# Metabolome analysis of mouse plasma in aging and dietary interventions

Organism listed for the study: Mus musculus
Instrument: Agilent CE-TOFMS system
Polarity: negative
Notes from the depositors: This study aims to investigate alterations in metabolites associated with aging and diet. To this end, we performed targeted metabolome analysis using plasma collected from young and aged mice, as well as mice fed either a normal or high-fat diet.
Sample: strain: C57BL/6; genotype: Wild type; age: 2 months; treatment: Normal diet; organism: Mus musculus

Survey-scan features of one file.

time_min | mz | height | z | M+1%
22.32 | 91.038 | 2.9e3 | - | -
22.32 | 194.988 | 2.2e3 | - | -
22.32 | 106.021 | 2.1e3 | - | -
22.32 | 77.022 | 2.1e3 | - | -
22.33 | 118.160 | 1.9e3 | - | -
22.34 | 61.185 | 2.3e3 | - | -
22.37 | 60.627 | 3.6e3 | - | -
22.37 | 94.996 | 1.6e3 | - | -
22.37 | 121.830 | 1.5e3 | - | -
22.38 | 59.859 | 8.8e3 | - | -
22.39 | 58.753 | 4.2e3 | - | -
22.39 | 61.135 | 2.5e3 | - | -
22.40 | 121.675 | 1.5e3 | - | -
22.41 | 92.162 | 9.7e3 | - | -
22.42 | 119.988 | 6.1e3 | - | -
22.43 | 120.344 | 4.6e3 | - | -
22.43 | 120.657 | 3.2e3 | - | -
22.43 | 124.035 | 1.7e3 | - | -
22.46 | 60.514 | 3.8e3 | - | -
22.46 | 194.984 | 2.5e3 | - | -
22.46 | 61.888 | 1.4e3 | - | -
22.47 | 60.166 | 6.6e3 | - | -
22.48 | 94.992 | 1.6e3 | - | -
22.50 | 120.990 | 2.5e3 | - | -
22.50 | 61.413 | 2.0e3 | - | -
22.50 | 61.381 | 1.9e3 | - | -
22.50 | 61.838 | 1.4e3 | - | -
22.51 | 118.236 | 2.1e3 | - | -
22.51 | 118.015 | 1.7e3 | - | -
22.52 | 58.793 | 4.1e3 | - | -
22.52 | 61.272 | 2.1e3 | - | -
22.52 | 144.995 | 2.0e3 | - | -
22.53 | 118.514 | 1.9e3 | - | -
22.53 | 682.021 | 1.8e3 | - | -
22.56 | 60.482 | 4.1e3 | - | -
22.56 | 61.436 | 1.9e3 | - | -
22.57 | 60.256 | 5.7e3 | - | -
22.57 | 294.981 | 1.9e3 | - | -
22.59 | 60.148 | 7.4e3 | - | -
22.59 | 122.041 | 2.6e3 | - | -
